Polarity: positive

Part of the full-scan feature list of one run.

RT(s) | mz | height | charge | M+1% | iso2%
924 | 763.457 | 5.0e1 | - | - | -
924 | 723.438 | 4.9e1 | - | - | -
924 | 472.261 | 4.5e1 | - | - | -
924 | 776.512 | 4.3e1 | - | - | -
924 | 667.293 | 9.9e1 | - | - | -
924 | 701.442 | 7.2e1 | - | - | -
924 | 715.394 | 5.2e1 | - | - | -
924 | 740.526 | 4.2e1 | - | - | -
925 | 827.495 | 8.4e1 | - | - | -
925 | 243.885 | 7.2e1 | - | - | -
925 | 228.196 | 6.1e1 | - | - | -
925 | 752.499 | 4.5e1 | - | - | -
925 | 755.460 | 8.8e1 | - | - | -
925 | 757.436 | 6.6e1 | - | - | -
925 | 802.492 | 6.6e1 | - | - | -
925 | 736.489 | 5.9e1 | - | - | -
925 | 282.277 | 5.5e1 | - | - | -
926 | 595.294 | 4.7e1 | - | - | -
926 | 784.477 | 1.0e2 | - | - | -
926 | 272.277 | 7.6e1 | - | - | -
926 | 762.501 | 4.4e1 | - | - | -
927 | 262.253 | 4.7e1 | - | - | -
927 | 781.487 | 7.9e1 | - | - | -
927 | 761.462 | 7.9e1 | - | - | -
927 | 734.488 | 5.8e1 | - | - | -
927 | 491.377 | 4.8e1 | - | - | -
927 | 770.570 | 4.7e1 | - | - | -
927 | 822.535 | 4.4e1 | - | - | -
928 | 783.475 | 1.6e2 | - | - | -
928 | 707.456 | 9.2e1 | 1 | 53 | -
928 | 643.268 | 8.4e1 | - | - | -
928 | 573.490 | 7.8e1 | - | - | -
928 | 581.426 | 6.0e1 | - | - | -
928 | 262.254 | 4.6e1 | - | - | -
928 | 405.242 | 1.4e2 | - | - | -
928 | 663.376 | 6.6e1 | - | - | -
928 | 581.416 | 6.3e1 | - | - | -
928 | 472.253 | 4.9e1 | - | - | -
928 | 776.527 | 4.3e1 | - | - | -
928 | 975.570 | 4.1e1 | - | - | -
929 | 721.438 | 8.2e1 | - | - | -
929 | 793.536 | 5.4e1 | - | - | -
930 | 747.453 | 1.5e2 | - | - | -
930 | 311.258 | 1.3e2 | 1 | 25 | -
930 | 590.488 | 1.1e2 | - | - | -
930 | 572.475 | 6.6e1 | - | - | -
930 | 590.260 | 5.0e1 | - | - | -
930 | 311.261 | 1.3e2 | 1 | 25 | -
930 | 790.499 | 8.6e1 | - | - | -
931 | 801.508 | 9.0e1 | - | - | -
931 | 779.530 | 7.5e1 | - | - | -
931 | 734.465 | 6.5e1 | - | - | -
931 | 687.273 | 4.4e1 | - | - | -
932 | 727.508 | 9.2e1 | - | - | -
932 | 791.488 | 6.2e1 | - | - | -
932 | 748.460 | 8.2e1 | - | - | -
932 | 782.560 | 4.4e1 | - | - | -
932 | 647.392 | 4.4e1 | - | - | -
933 | 789.497 | 1.6e2 | - | - | -
933 | 652.262 | 8.2e1 | - | - | -
933 | 729.469 | 6.6e1 | - | - | -
933 | 575.403 | 4.4e1 | - | - | -
933 | 384.264 | 4.1e1 | - | - | -
933 | 769.568 | 1.5e2 | - | - | -
933 | 451.285 | 1.1e2 | - | - | -
933 | 710.488 | 7.5e1 | - | - | -
933 | 632.403 | 7.2e1 | - | - | -
933 | 728.491 | 6.9e1 | - | - | -
933 | 343.230 | 5.2e1 | - | - | -
933 | 752.506 | 4.6e1 | - | - | -
933 | 684.230 | 4.3e1 | - | - | -
933 | 587.469 | 4.3e1 | - | - | -
933 | 591.259 | 4.2e1 | - | - | -
933 | 839.493 | 4.2e1 | - | - | -
934 | 685.266 | 1.4e2 | - | - | -
934 | 474.317 | 1.1e2 | - | - | -
934 | 665.403 | 1.0e2 | 1 | 45 | -
934 | 767.477 | 1.0e2 | - | - | -
934 | 632.414 | 7.6e1 | - | - | -
934 | 625.343 | 6.1e1 | - | - | -
934 | 695.400 | 4.7e1 | - | - | -
934 | 291.198 | 4.3e1 | - | - | -
934 | 585.454 | 4.3e1 | - | - | -
934 | 383.259 | 1.7e2 | - | - | -
934 | 317.212 | 1.6e2 | 1 | 29 | -
934 | 616.414 | 1.2e2 | - | - | -
934 | 435.291 | 1.1e2 | - | - | -
934 | 631.401 | 9.2e1 | - | - | -
934 | 667.414 | 7.1e1 | - | - | -
934 | 467.281 | 6.4e1 | - | - | -
934 | 723.448 | 6.3e1 | - | - | -
934 | 951.575 | 5.8e1 | - | - | -
934 | 761.442 | 5.6e1 | - | - | -
934 | 335.261 | 5.5e1 | - | - | -
934 | 688.446 | 5.2e1 | - | - | -
934 | 243.884 | 4.5e1 | - | - | -
934 | 595.468 | 4.4e1 | - | - | -
934 | 475.313 | 4.2e1 | - | - | -
935 | 599.417 | 2.1e2 | - | - | -
935 | 181.122 | 1.8e2 | - | - | -
935 | 601.426 | 1.6e2 | - | - | -
935 | 616.509 | 1.6e2 | - | - | -
935 | 571.471 | 1.5e2 | - | - | -
935 | 649.418 | 1.3e2 | 1 | 52 | -
935 | 451.291 | 1.1e2 | 1 | 44 | -
935 | 675.258 | 7.2e1 | - | - | -
935 | 316.205 | 6.5e1 | - | - | -
935 | 727.417 | 6.2e1 | - | - | -
935 | 650.418 | 5.7e1 | - | - | -
935 | 315.196 | 5.3e1 | - | - | -
935 | 417.245 | 4.2e1 | - | - | -
935 | 705.434 | 7.8e1 | - | - | -
935 | 763.462 | 7.0e1 | 1 | 53 | -
935 | 381.243 | 6.7e1 | - | - | -
935 | 736.494 | 4.7e1 | - | - | -
935 | 282.277 | 4.5e1 | - | - | -
935 | 602.422 | 4.5e1 | - | - | -
935 | 384.257 | 4.2e1 | - | - | -
935 | 184.987 | 4.1e1 | - | - | -
936 | 383.333 | 7.9e1 | - | - | -
936 | 691.426 | 6.1e1 | - | - | -
936 | 683.424 | 5.5e1 | - | - | -
936 | 583.426 | 5.3e1 | - | - | -
936 | 229.141 | 4.7e1 | - | - | -
936 | 734.467 | 6.6e1 | - | - | -
936 | 748.453 | 6.6e1 | - | - | -
936 | 827.506 | 6.0e1 | - | - | -
936 | 885.477 | 4.1e1 | - | - | -
937 | 489.355 | 6.7e1 | - | - | -
937 | 802.552 | 6.5e1 | - | - | -
937 | 338.346 | 4.9e1 | - | - | -
937 | 759.571 | 4.8e1 | - | - | -
937 | 487.221 | 4.7e1 | - | - | -
937 | 640.285 | 4.4e1 | - | - | -
937 | 963.606 | 4.5e1 | - | - | -
937 | 701.275 | 4.3e1 | - | - | -
937 | 647.396 | 4.3e1 | - | - | -
938 | 815.515 | 2.1e2 | 1 | 54 | 33
938 | 733.466 | 1.2e2 | - | - | -
938 | 721.432 | 8.2e1 | - | - | -
938 | 688.470 | 4.4e1 | - | - | -
938 | 694.418 | 4.1e1 | - | - | -
938 | 755.462 | 9.2e1 | - | - | -
938 | 529.392 | 6.4e1 | - | - | -
938 | 665.398 | 6.2e1 | - | - | -
938 | 686.288 | 4.8e1 | - | - | -
939 | 697.367 | 7.2e1 | - | - | -
939 | 717.306 | 5.2e1 | 1 | 65 | -
939 | 790.486 | 4.9e1 | - | - | -
939 | 783.487 | 8.7e1 | - | - | -
939 | 693.422 | 6.8e1 | - | - | -
939 | 778.527 | 6.5e1 | - | - | -
939 | 338.340 | 4.4e1 | - | - | -
939 | 672.438 | 4.3e1 | - | - | -
939 | 694.434 | 4.1e1 | - | - | -
940 | 639.305 | 1.6e2 | 1 | 43 | -
940 | 106.908 | 8.2e1 | - | - | -
940 | 657.303 | 1.4e2 | 1 | 39 | -
940 | 638.301 | 1.3e2 | - | - | -
940 | 375.291 | 1.2e2 | - | - | -
940 | 691.281 | 1.1e2 | 1 | 45 | -
940 | 780.532 | 7.0e1 | - | - | -
940 | 672.289 | 6.3e1 | - | - | -
940 | 531.404 | 5.9e1 | 1 | 52 | -
940 | 753.466 | 5.1e1 | - | - | -
940 | 229.142 | 4.6e1 | - | - | -
940 | 687.263 | 4.6e1 | - | - | -
940 | 143.960 | 4.5e1 | - | - | -
940 | 624.295 | 4.4e1 | - | - | -
941 | 673.292 | 7.9e1 | 1 | 62 | -
941 | 656.290 | 5.7e1 | - | - | -
941 | 643.406 | 4.5e1 | - | - | -
941 | 705.437 | 7.4e1 | - | - | -
941 | 701.285 | 6.0e1 | 1 | 60 | -
941 | 717.291 | 5.9e1 | - | - | -
942 | 745.453 | 4.8e1 | - | - | -
942 | 376.297 | 4.5e1 | - | - | -
942 | 737.418 | 5.7e1 | - | - | -
942 | 433.289 | 4.3e1 | - | - | -
943 | 728.512 | 6.4e1 | - | - | -
943 | 365.271 | 6.3e1 | - | - | -
943 | 489.358 | 5.6e1 | - | - | -
943 | 491.369 | 4.8e1 | - | - | -
943 | 432.263 | 4.8e1 | - | - | -
944 | 813.514 | 1.2e2 | - | - | -
944 | 975.580 | 8.4e1 | 1 | 64 | 50
944 | 572.473 | 7.7e1 | - | - | -
944 | 756.512 | 6.1e1 | - | - | -
944 | 683.437 | 4.9e1 | - | - | -
944 | 635.261 | 4.2e1 | - | - | -
944 | 585.277 | 1.9e2 | 1 | 37 | -
944 | 727.502 | 1.2e2 | - | - | -
944 | 767.476 | 8.0e1 | - | - | -
944 | 721.440 | 7.9e1 | - | - | -
944 | 739.448 | 5.4e1 | - | - | -
944 | 472.254 | 4.2e1 | - | - | -
945 | 600.422 | 1.2e2 | - | - | -
945 | 607.291 | 1.0e2 | - | - | -
945 | 584.267 | 7.8e1 | - | - | -
945 | 609.422 | 6.4e1 | - | - | -
945 | 707.474 | 6.2e1 | - | - | -
945 | 449.263 | 5.4e1 | - | - | -
945 | 640.295 | 4.8e1 | - | - | -
945 | 282.282 | 4.6e1 | - | - | -
945 | 790.506 | 4.3e1 | - | - | -
945 | 317.207 | 4.3e1 | - | - | -
945 | 787.498 | 1.3e2 | - | - | -
945 | 727.515 | 1.3e2 | - | - | -
945 | 774.519 | 7.6e1 | 1 | 52 | -
945 | 814.525 | 7.2e1 | - | - | -
945 | 586.450 | 5.2e1 | - | - | -
946 | 571.482 | 1.7e2 | - | - | -
946 | 445.235 | 1.3e2 | 1 | 27 | -
946 | 781.523 | 1.2e2 | - | - | -
946 | 801.464 | 9.1e1 | - | - | -
946 | 583.440 | 8.3e1 | - | - | -
946 | 261.220 | 6.7e1 | - | - | -
946 | 613.477 | 6.2e1 | - | - | -
946 | 395.226 | 5.9e1 | - | - | -
946 | 749.468 | 5.6e1 | - | - | -
946 | 595.475 | 5.3e1 | - | - | -
946 | 715.214 | 4.5e1 | - | - | -
946 | 804.489 | 4.4e1 | - | - | -
946 | 472.259 | 4.4e1 | - | - | -
946 | 780.533 | 2.0e2 | - | - | -
946 | 709.485 | 1.8e2 | - | - | -
946 | 570.512 | 1.6e2 | - | - | -
946 | 405.242 | 1.3e2 | - | - | -
946 | 261.224 | 9.1e1 | - | - | -
946 | 710.479 | 9.1e1 | - | - | -
946 | 707.460 | 8.5e1 | - | - | -
946 | 678.389 | 5.6e1 | - | - | -
946 | 970.613 | 5.6e1 | - | - | -
946 | 761.445 | 5.5e1 | - | - | -
946 | 487.230 | 5.3e1 | - | - | -
946 | 722.466 | 5.3e1 | - | - | -
946 | 262.247 | 5.0e1 | - | - | -
946 | 643.412 | 4.6e1 | - | - | -
946 | 724.484 | 4.5e1 | - | - | -
947 | 747.467 | 2.0e2 | - | - | -
947 | 585.448 | 1.1e2 | - | - | -
947 | 754.531 | 8.7e1 | - | - | -
947 | 782.540 | 8.2e1 | - | - | -
947 | 391.287 | 5.9e1 | - | - | -
947 | 449.269 | 5.5e1 | - | - | -
947 | 188.963 | 4.3e1 | - | - | -
947 | 732.473 | 1.6e2 | 1 | 75 | -
947 | 578.281 | 1.1e2 | - | - | -
947 | 768.549 | 8.0e1 | - | - | -
947 | 249.182 | 5.8e1 | - | - | -
947 | 777.439 | 4.8e1 | - | - | -
947 | 177.055 | 4.5e1 | - | - | -
947 | 432.258 | 4.2e1 | - | - | -
948 | 577.287 | 1.7e2 | - | - | -
948 | 149.025 | 7.8e1 | - | - | -
948 | 391.286 | 6.3e1 | - | - | -
948 | 701.450 | 5.7e1 | - | - | -
948 | 632.407 | 4.9e1 | - | - | -
948 | 700.488 | 4.4e1 | - | - | -
948 | 765.456 | 9.7e1 | - | - | -
948 | 748.464 | 9.5e1 | - | - | -
948 | 678.383 | 5.6e1 | - | - | -
948 | 824.558 | 5.3e1 | - | - | -
948 | 432.264 | 4.1e1 | - | - | -
949 | 572.483 | 7.2e1 | - | - | -
949 | 789.505 | 6.5e1 | - | - | -
949 | 753.444 | 6.4e1 | - | - | -
949 | 489.355 | 5.8e1 | - | - | -
949 | 830.515 | 5.6e1 | - | - | -
949 | 793.538 | 5.3e1 | - | - | -
949 | 669.286 | 5.2e1 | - | - | -
949 | 740.539 | 4.8e1 | - | - | -
949 | 182.963 | 4.4e1 | - | - | -
949 | 754.518 | 1.0e2 | - | - | -
949 | 683.438 | 5.5e1 | - | - | -
949 | 708.441 | 5.4e1 | - | - | -
950 | 665.387 | 5.9e1 | - | - | -
950 | 618.420 | 5.4e1 | - | - | -
950 | 487.234 | 4.7e1 | - | - | -
950 | 617.432 | 1.2e2 | - | - | -
950 | 583.431 | 9.4e1 | 1 | 54 | -
950 | 573.485 | 7.8e1 | - | - | -
950 | 809.553 | 7.8e1 | - | - | -
950 | 615.403 | 7.1e1 | - | - | -
950 | 643.263 | 5.3e1 | - | - | -
950 | 734.477 | 4.3e1 | - | - | -
950 | 791.516 | 4.1e1 | - | - | -
950 | 602.429 | 4.1e1 | - | - | -
951 | 612.470 | 7.8e1 | - | - | -
951 | 595.480 | 4.5e1 | - | - | -
951 | 738.551 | 1.3e2 | - | - | -
951 | 555.521 | 5.8e1 | - | - | -
951 | 616.420 | 5.5e1 | - | - | -
951 | 103.959 | 4.1e1 | - | - | -
952 | 108.908 | 1.0e2 | - | - | -
952 | 589.473 | 7.5e1 | - | - | -
952 | 641.304 | 1.1e2 | - | - | -
952 | 765.458 | 7.6e1 | - | - | -
952 | 831.502 | 5.9e1 | - | - | -
952 | 749.459 | 4.8e1 | - | - | -
952 | 764.489 | 4.5e1 | - | - | -
953 | 554.520 | 1.2e2 | - | - | -
953 | 755.487 | 1.2e2 | - | - | -
953 | 719.392 | 4.1e1 | - | - | -
953 | 774.530 | 9.8e1 | - | - | -
953 | 529.397 | 6.3e1 | - | - | -
953 | 827.510 | 4.9e1 | - | - | -
953 | 789.493 | 4.4e1 | - | - | -
954 | 756.524 | 4.8e1 | - | - | -
954 | 748.456 | 7.6e1 | - | - | -
955 | 773.524 | 1.6e2 | - | - | -
955 | 669.266 | 1.6e2 | 1 | 57 | -
955 | 829.501 | 1.1e2 | 1 | 60 | 56
955 | 685.252 | 5.9e1 | - | - | -
955 | 788.488 | 5.5e1 | - | - | -
956 | 653.275 | 1.0e2 | - | - | -
956 | 636.266 | 9.1e1 | - | - | -
956 | 808.562 | 7.3e1 | - | - | -
956 | 686.262 | 5.3e1 | - | - | -
956 | 352.321 | 4.7e1 | - | - | -
956 | 585.437 | 7.6e1 | - | - | -
956 | 613.457 | 7.5e1 | - | - | -
956 | 632.407 | 7.5e1 | - | - | -
956 | 754.526 | 6.5e1 | - | - | -
956 | 725.453 | 4.6e1 | - | - | -
956 | 793.530 | 4.3e1 | - | - | -
956 | 572.461 | 4.3e1 | - | - | -
956 | 701.455 | 4.2e1 | - | - | -
957 | 600.421 | 2.2e2 | - | - | -
957 | 631.408 | 1.1e2 | - | - | -
957 | 665.411 | 9.3e1 | - | - | -
957 | 573.494 | 7.9e1 | - | - | -
957 | 654.270 | 6.1e1 | - | - | -
957 | 102.075 | 6.0e1 | - | - | -
957 | 683.435 | 5.9e1 | - | - | -
957 | 648.416 | 5.0e1 | - | - | -
957 | 693.386 | 4.7e1 | - | - | -
957 | 615.414 | 1.5e2 | - | - | -
957 | 671.278 | 1.3e2 | - | - | -
957 | 649.417 | 1.1e2 | 1 | 61 | -
957 | 381.244 | 9.1e1 | - | - | -
957 | 467.287 | 7.0e1 | - | - | -
957 | 315.195 | 5.7e1 | - | - | -
957 | 289.179 | 4.7e1 | - | - | -
957 | 688.432 | 4.3e1 | - | - | -
958 | 317.212 | 1.6e2 | 1 | 24 | -
958 | 633.419 | 1.5e2 | 1 | 55 | -
958 | 383.257 | 1.2e2 | - | - | -
958 | 435.291 | 1.2e2 | - | - | -
958 | 316.203 | 9.4e1 | - | - | -
958 | 665.403 | 8.6e1 | 1 | 55 | -
958 | 632.420 | 6.8e1 | - | - | -
958 | 343.230 | 5.9e1 | - | - | -
958 | 681.396 | 5.6e1 | - | - | -
958 | 237.151 | 4.6e1 | - | - | -
958 | 382.245 | 4.4e1 | - | - | -
958 | 655.285 | 1.6e2 | 1 | 45 | -
958 | 451.287 | 1.2e2 | 1 | 39 | -
958 | 953.572 | 1.1e2 | 1 | 63 | -
958 | 616.418 | 9.8e1 | - | - | -
958 | 667.284 | 8.7e1 | - | - | -
958 | 1093.608 | 5.9e1 | - | - | -
958 | 291.193 | 4.8e1 | - | - | -
958 | 727.381 | 4.6e1 | - | - | -
958 | 163.113 | 4.5e1 | - | - | -
959 | 677.379 | 1.7e2 | 1 | 47 | -
959 | 661.428 | 7.6e1 | 1 | 50 | -
959 | 687.275 | 6.3e1 | 1 | 47 | -
959 | 689.283 | 6.2e1 | - | - | -
959 | 1088.649 | 5.0e1 | - | - | -
959 | 672.424 | 4.1e1 | - | - | -
960 | 573.485 | 8.6e1 | - | - | -
960 | 531.403 | 5.8e1 | - | - | -
960 | 699.417 | 5.4e1 | - | - | -
960 | 697.398 | 4.2e1 | - | - | -
960 | 911.544 | 4.2e1 | - | - | -
960 | 871.508 | 4.2e1 | - | - | -
960 | 906.576 | 4.2e1 | - | - | -
961 | 734.485 | 4.6e1 | - | - | -
961 | 593.275 | 6.1e1 | - | - | -
961 | 335.259 | 5.0e1 | - | - | -
961 | 102.078 | 4.9e1 | - | - | -
962 | 426.388 | 4.8e1 | - | - | -
962 | 627.472 | 4.7e1 | - | - | -
962 | 811.503 | 1.4e2 | 1 | 55 | -
962 | 755.456 | 6.2e1 | - | - | -
962 | 491.379 | 5.6e1 | - | - | -
962 | 313.271 | 5.2e1 | - | - | -
962 | 681.405 | 4.7e1 | - | - | -
963 | 609.447 | 1.0e2 | 1 | 49 | -
963 | 754.533 | 5.6e1 | - | - | -
963 | 106.908 | 9.3e1 | - | - | -
963 | 663.375 | 4.7e1 | - | - | -
964 | 529.397 | 5.2e1 | 1 | 49 | -
964 | 707.466 | 4.3e1 | - | - | -
965 | 620.268 | 8.9e1 | - | - | -
965 | 381.240 | 5.2e1 | - | - | -
965 | 471.257 | 5.0e1 | - | - | -
965 | 793.537 | 4.6e1 | - | - | -
965 | 383.365 | 6.8e1 | - | - | -
